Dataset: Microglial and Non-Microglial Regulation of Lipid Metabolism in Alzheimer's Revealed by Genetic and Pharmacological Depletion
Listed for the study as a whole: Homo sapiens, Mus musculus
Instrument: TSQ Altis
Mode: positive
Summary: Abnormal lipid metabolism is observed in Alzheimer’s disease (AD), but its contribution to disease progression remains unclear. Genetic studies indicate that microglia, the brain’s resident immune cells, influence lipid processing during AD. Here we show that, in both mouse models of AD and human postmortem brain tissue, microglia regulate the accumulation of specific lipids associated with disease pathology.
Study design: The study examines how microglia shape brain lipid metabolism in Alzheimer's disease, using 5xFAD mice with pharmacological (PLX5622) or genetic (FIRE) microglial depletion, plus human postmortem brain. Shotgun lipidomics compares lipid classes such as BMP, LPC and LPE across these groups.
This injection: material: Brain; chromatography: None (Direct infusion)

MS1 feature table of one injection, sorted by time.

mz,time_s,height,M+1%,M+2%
869.7,335,5.4e5,-,-
826.9,335,5.3e5,-,-
673.2,335,4.8e5,-,-
894.2,335,4.8e5,-,-
686.9,335,4.5e5,-,-
749.0,335,4.3e5,-,-
903.6,336,6.6e5,-,-
990.5,336,4.9e5,86,-
878.8,336,4.8e5,-,-
712.7,336,4.6e5,-,-
900.7,336,4.5e5,-,-
641.9,336,4.5e5,-,-
974.8,336,4.3e5,-,-
802.5,337,7.6e5,-,-
923.5,337,5.8e5,-,-
704.5,337,4.9e5,-,-
677.4,337,4.7e5,-,-
719.5,337,4.6e5,-,-
926.6,337,4.6e5,-,-
909.4,337,4.4e5,-,-
967.2,337,4.3e5,-,-
644.7,337,4.3e5,-,-
925.2,338,4.9e5,-,-
626.5,338,4.9e5,-,-
906.3,338,4.7e5,-,-
920.3,338,4.5e5,-,-
866.9,338,4.4e5,-,-
941.9,338,4.4e5,-,-
882.1,338,4.3e5,-,-
641.3,339,9.1e5,-,-
734.5,339,8.5e5,-,-
801.6,339,5.7e5,-,-
679.0,339,5.3e5,-,-
846.1,339,5.2e5,-,-
647.6,339,5.0e5,-,-
919.7,339,4.4e5,-,-
730.5,339,7.1e5,-,-
761.6,339,5.5e5,-,-
627.0,339,5.0e5,-,-
902.5,339,5.0e5,-,-
636.2,339,5.0e5,-,-
687.1,339,4.9e5,-,-
898.2,339,4.8e5,-,-
674.1,339,4.8e5,-,-
922.2,339,4.7e5,-,-
773.9,339,4.6e5,-,-
631.8,339,4.5e5,-,-
667.7,339,4.5e5,-,-
915.7,339,4.4e5,-,-
726.8,339,4.3e5,-,-
635.4,340,5.6e5,-,-
640.0,340,4.7e5,-,-
611.4,341,7.7e5,63,-
613.6,341,7.0e5,-,-
862.1,341,4.9e5,-,-
905.8,341,4.7e5,-,-
734.0,342,5.8e5,-,-
748.2,342,5.6e5,-,-
751.3,342,5.5e5,-,-
930.5,342,5.2e5,85,-
746.9,342,5.0e5,-,-
746.2,342,4.8e5,-,-
914.7,342,4.7e5,-,-
947.0,343,5.3e5,-,-
636.9,343,7.3e5,-,-
659.2,343,5.7e5,-,-
773.1,343,4.9e5,-,-
675.0,343,4.9e5,-,-
715.3,343,4.9e5,-,-
602.5,343,4.6e5,-,-
960.6,343,4.6e5,-,-
679.4,344,1.2e6,-,-
754.5,344,9.3e5,-,-
736.4,344,6.7e5,-,-
856.5,344,5.7e5,-,-
687.6,344,5.1e5,-,-
910.5,344,4.9e5,88,-
726.4,345,7.2e5,58,-
755.0,345,6.2e5,-,-
627.2,345,5.4e5,-,-
953.3,345,5.1e5,-,-
904.9,345,5.0e5,-,-
877.3,345,5.0e5,-,-
969.2,345,4.8e5,88,-
952.2,345,4.6e5,-,-
914.0,345,4.5e5,-,-
957.8,345,4.3e5,-,-
854.5,346,6.4e5,-,-
876.6,346,4.8e5,-,-
918.5,346,4.8e5,-,-
932.4,346,4.7e5,-,-
672.4,346,4.4e5,-,-
899.7,347,6.2e5,-,-
869.3,347,5.0e5,83,-
907.5,347,4.8e5,-,-
951.1,347,4.6e5,-,-
890.3,347,4.5e5,-,-
962.4,347,4.4e5,-,-
673.5,347,5.4e5,-,-
838.1,347,4.6e5,-,-
846.6,348,8.3e5,85,-
697.1,348,8.0e5,-,-
725.2,348,6.0e5,-,-
752.8,348,5.8e5,-,-
676.6,348,4.8e5,-,-
623.6,348,4.5e5,-,-
691.5,349,5.9e5,-,-
894.6,349,5.3e5,-,-
684.7,349,4.9e5,-,-
956.5,349,4.7e5,-,-
661.6,349,4.7e5,-,-
925.7,349,4.4e5,-,-
989.7,349,4.3e5,-,-
650.9,350,4.8e5,-,-
906.6,350,4.6e5,-,-
970.4,350,4.5e5,-,-
953.8,350,4.3e5,-,-
753.5,351,6.7e5,-,-
844.7,351,5.6e5,-,-
608.8,351,5.0e5,-,-
890.6,351,4.9e5,-,-
940.1,351,4.6e5,-,-
646.6,351,4.4e5,-,-
981.6,351,4.4e5,-,-
667.3,351,4.3e5,-,-
763.4,352,6.6e5,-,-
749.5,352,5.9e5,-,-
830.2,352,5.0e5,-,-
960.9,352,5.0e5,-,-
843.8,352,4.9e5,-,-
736.3,352,5.8e5,-,-
730.7,352,5.6e5,-,-
907.7,352,4.5e5,-,-
993.5,352,4.5e5,-,-
612.6,353,5.1e5,-,-
616.9,353,5.1e5,-,-
948.5,353,5.0e5,91,-
972.6,353,4.9e5,-,-
996.5,353,4.7e5,-,-
649.2,354,5.5e5,-,-
715.2,354,5.5e5,-,-
610.2,354,5.4e5,-,-
616.3,354,4.9e5,-,-
639.3,354,4.8e5,-,-
826.0,354,4.6e5,-,-
955.8,354,4.5e5,-,-
757.5,355,8.4e5,-,-
761.2,355,6.3e5,-,-
747.4,355,5.6e5,-,-
652.5,355,5.6e5,-,-
934.5,355,4.7e5,-,-
656.4,355,4.4e5,-,-
923.1,355,4.4e5,-,-
895.5,356,6.3e5,-,-
636.5,356,5.4e5,-,-
610.7,356,4.8e5,-,-
902.7,356,4.4e5,-,-
758.8,356,4.4e5,-,-
687.4,356,5.5e5,-,-
677.4,356,5.4e5,-,-
602.4,356,5.3e5,-,-
907.0,356,4.5e5,-,-
870.6,357,8.0e5,-,-
778.5,357,7.2e5,-,-
744.4,357,6.0e5,-,-
678.9,357,5.3e5,-,-
943.6,357,5.0e5,-,-
883.3,357,4.7e5,-,-
689.1,357,4.7e5,-,-
677.0,357,4.5e5,-,-
877.3,358,5.3e5,-,-
973.4,358,5.3e5,72,-
909.9,358,5.0e5,-,-
609.6,358,4.8e5,-,-
892.4,358,4.8e5,-,-
971.6,358,4.4e5,-,-
648.3,359,5.1e5,-,-
997.6,359,4.6e5,-,-
761.6,360,6.6e5,-,-
746.6,360,6.3e5,-,-
911.9,360,6.2e5,-,-
603.2,360,5.7e5,-,-
729.6,360,5.0e5,-,-
913.3,360,4.9e5,-,-
868.3,360,4.7e5,-,-
745.0,360,4.7e5,-,-
685.1,360,5.8e5,-,-
663.1,360,4.9e5,-,-
893.8,360,4.8e5,-,-
928.4,361,5.1e5,-,-
746.1,361,5.1e5,-,-
927.2,361,5.0e5,-,-
914.1,361,4.5e5,-,-
848.5,362,9.3e5,-,-
828.5,362,5.4e5,-,-
688.9,362,4.8e5,-,-
652.0,362,4.7e5,-,-
901.3,362,4.5e5,-,-
666.6,362,4.4e5,-,-
643.4,363,8.2e5,-,-
